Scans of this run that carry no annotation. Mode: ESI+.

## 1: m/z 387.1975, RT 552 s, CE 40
(306.964, 100) (380.072, 94) (234.258, 90) (183.885, 82)

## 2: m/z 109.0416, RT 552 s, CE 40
(87.004, 100) (96.009, 24) (86.006, 8) (72.937, 7) (77.998, 5) (90.947, 3) (95.012, 2) (74.998, 2)

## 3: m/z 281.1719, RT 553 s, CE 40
(281.171, 100) (84.960, 43) (119.888, 40) (89.876, 39)

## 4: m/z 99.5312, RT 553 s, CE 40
(56.965, 100) (55.018, 26) (61.902, 20)

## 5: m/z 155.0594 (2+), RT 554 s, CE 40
(72.937, 100) (131.974, 68) (90.948, 61) (175.028, 56) (113.964, 50) (193.038, 32) (56.965, 28) (108.958, 18) (109.102, 13) (67.054, 8) (198.044, 5) (84.960, 4) (95.086, 4) (291.630, 4) (138.880, 4) (127.051, 4) (57.070, 3) (289.563, 3) (131.108, 3) (70.387, 3) (260.415, 3) (59.814, 3) (141.909, 3) (65.918, 3)

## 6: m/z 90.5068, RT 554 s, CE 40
(56.965, 100) (76.515, 46) (67.510, 28) (85.520, 20) (88.023, 8) (58.505, 7) (68.808, 5) (56.416, 5) (71.100, 4) (67.507, 4)

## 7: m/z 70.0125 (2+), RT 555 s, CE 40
(94.496, 100) (76.443, 97) (121.255, 93) (79.641, 89) (52.706, 81)

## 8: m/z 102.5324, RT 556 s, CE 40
(56.965, 100) (88.023, 36) (79.018, 22) (61.040, 5) (97.029, 3)

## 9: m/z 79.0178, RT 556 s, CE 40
(56.965, 100) (60.045, 63) (76.515, 28) (53.609, 16) (67.510, 15) (61.040, 15) (55.364, 14) (58.505, 14) (52.019, 14) (75.443, 12)

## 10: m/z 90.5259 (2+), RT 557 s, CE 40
(56.965, 100) (76.515, 39) (67.510, 31) (62.206, 7) (72.733, 7) (94.336, 7) (59.533, 7)

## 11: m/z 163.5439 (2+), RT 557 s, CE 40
(116.966, 100) (139.982, 86) (140.030, 76) (118.034, 56) (100.024, 31) (80.945, 20) (57.070, 19) (217.523, 14) (89.669, 14) (84.846, 13) (66.867, 13) (213.426, 12) (100.706, 12) (66.740, 12) (66.979, 11)

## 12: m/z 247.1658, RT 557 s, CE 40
(124.087, 100) (153.471, 6) (72.173, 6) (168.433, 5) (55.631, 5) (130.917, 5) (60.233, 4)

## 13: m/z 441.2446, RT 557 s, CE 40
(441.246, 100) (275.993, 9) (272.323, 8) (87.882, 8) (207.233, 8) (59.926, 7)

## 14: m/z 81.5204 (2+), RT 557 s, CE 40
(56.965, 100) (67.510, 20) (76.515, 14) (76.836, 14) (53.999, 13) (102.665, 12) (59.131, 12) (132.414, 12)

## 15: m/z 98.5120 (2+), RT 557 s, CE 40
(56.965, 100) (87.004, 78) (57.045, 47) (131.975, 46) (96.009, 21) (113.964, 20) (72.045, 18) (71.049, 15) (116.996, 15) (88.023, 14) (58.029, 14) (76.515, 13) (162.745, 12) (79.018, 11) (82.029, 11) (83.842, 11) (96.267, 11) (53.918, 10)

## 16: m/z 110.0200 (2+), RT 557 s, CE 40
(87.004, 100) (96.009, 32) (113.963, 28) (131.974, 20) (87.506, 6) (72.937, 5) (77.999, 5) (98.512, 5) (86.506, 4) (97.009, 4) (90.948, 3) (76.515, 3) (86.006, 2) (56.965, 2) (88.004, 2)

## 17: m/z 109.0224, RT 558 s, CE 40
(87.004, 100) (96.009, 26) (86.006, 10) (72.937, 6) (77.999, 5) (90.947, 4) (74.998, 3) (95.012, 3)

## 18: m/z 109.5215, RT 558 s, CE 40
(87.004, 100) (96.009, 28) (72.937, 6) (86.007, 5) (77.999, 5) (90.948, 4)

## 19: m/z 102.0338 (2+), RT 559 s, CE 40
(56.965, 100) (76.515, 52) (67.510, 42) (88.023, 33) (79.018, 27) (60.045, 17) (58.505, 10) (85.521, 8) (61.040, 5) (59.061, 2) (97.028, 2)

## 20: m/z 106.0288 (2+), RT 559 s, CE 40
(80.510, 100) (64.016, 89) (64.955, 87) (71.505, 84) (62.722, 52) (139.384, 50) (57.554, 49)

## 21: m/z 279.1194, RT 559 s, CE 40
(279.122, 100) (174.025, 14) (101.013, 11) (53.008, 11)

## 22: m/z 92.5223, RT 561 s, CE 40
(60.958, 100) (63.459, 58)

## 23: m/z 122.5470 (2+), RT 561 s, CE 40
(88.023, 100) (79.018, 93) (56.965, 92) (67.510, 46) (76.515, 40) (58.505, 11) (70.013, 10) (97.028, 8) (90.526, 5) (99.531, 5) (85.521, 4) (88.525, 4) (79.520, 4)

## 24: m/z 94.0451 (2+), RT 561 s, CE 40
(71.029, 100) (80.034, 42) (59.521, 19) (71.530, 15) (68.526, 13) (82.537, 9) (72.028, 8) (80.535, 6) (62.024, 4) (100.024, 4) (118.035, 3) (60.022, 2) (81.033, 2) (50.516, 2) (77.008, 2) (77.532, 2)

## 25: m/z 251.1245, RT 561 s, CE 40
(251.125, 100) (92.077, 91) (71.921, 55) (76.976, 54)

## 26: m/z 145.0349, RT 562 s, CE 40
(122.019, 100) (121.966, 53) (62.929, 35) (97.008, 32) (84.960, 14) (78.997, 8) (90.020, 6) (60.958, 5) (99.003, 3) (56.965, 3) (102.970, 2)

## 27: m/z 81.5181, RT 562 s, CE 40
(56.965, 100) (54.034, 17) (55.949, 9)

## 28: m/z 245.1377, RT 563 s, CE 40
(121.101, 100) (95.086, 66) (79.054, 63) (245.141, 60) (101.957, 46) (75.988, 46) (63.991, 46) (105.079, 41)

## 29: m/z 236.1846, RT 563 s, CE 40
(146.353, 100) (102.672, 95) (57.383, 94) (146.807, 88) (52.815, 80) (104.726, 80)

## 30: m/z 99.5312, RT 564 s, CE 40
(56.965, 100) (76.515, 53) (67.510, 47) (79.285, 26)

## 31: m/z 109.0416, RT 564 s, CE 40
(87.004, 100) (96.009, 27) (86.007, 11) (72.937, 6) (90.947, 4) (77.999, 3) (95.011, 2) (84.003, 2)

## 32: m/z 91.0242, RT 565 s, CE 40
(56.965, 100) (76.515, 48) (67.510, 47) (51.511, 7) (71.479, 7) (62.458, 7) (80.006, 7) (62.316, 7)

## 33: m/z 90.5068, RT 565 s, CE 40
(56.965, 100) (76.515, 55) (67.510, 51) (88.024, 8) (76.256, 7) (58.505, 7) (56.265, 5) (57.278, 5)

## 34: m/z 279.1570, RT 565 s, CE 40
(71.496, 100) (169.049, 100) (80.181, 100) (245.861, 92) (58.141, 86)

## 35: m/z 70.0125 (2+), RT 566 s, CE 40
(66.077, 100) (50.864, 100)

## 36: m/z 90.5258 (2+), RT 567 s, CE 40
(56.965, 100) (76.515, 47) (67.510, 16) (85.520, 10) (116.207, 9) (139.233, 8) (71.282, 8) (141.133, 8) (96.065, 7)

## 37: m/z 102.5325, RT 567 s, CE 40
(56.965, 100) (88.023, 34) (79.018, 24) (61.040, 8) (97.029, 3) (60.045, 2)

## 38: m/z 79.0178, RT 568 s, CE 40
(56.965, 100) (60.045, 99) (67.510, 32) (52.018, 26) (63.654, 21) (71.568, 21)

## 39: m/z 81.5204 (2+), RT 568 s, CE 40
(56.965, 100) (67.510, 27) (76.515, 21) (114.334, 19) (55.992, 18) (150.643, 17) (52.364, 17) (52.361, 17)

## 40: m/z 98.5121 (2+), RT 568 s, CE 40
(87.004, 100) (56.965, 66) (57.045, 57) (96.009, 25) (131.974, 18) (113.963, 17) (76.515, 17) (72.044, 16) (116.995, 12) (82.867, 11) (112.455, 11) (81.070, 10) (74.811, 10) (51.798, 10) (138.633, 10) (69.208, 9) (71.214, 9) (57.053, 9)

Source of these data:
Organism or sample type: Canis lupus familiaris
MS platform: Thermo Q Exactive Orbitrap
Sample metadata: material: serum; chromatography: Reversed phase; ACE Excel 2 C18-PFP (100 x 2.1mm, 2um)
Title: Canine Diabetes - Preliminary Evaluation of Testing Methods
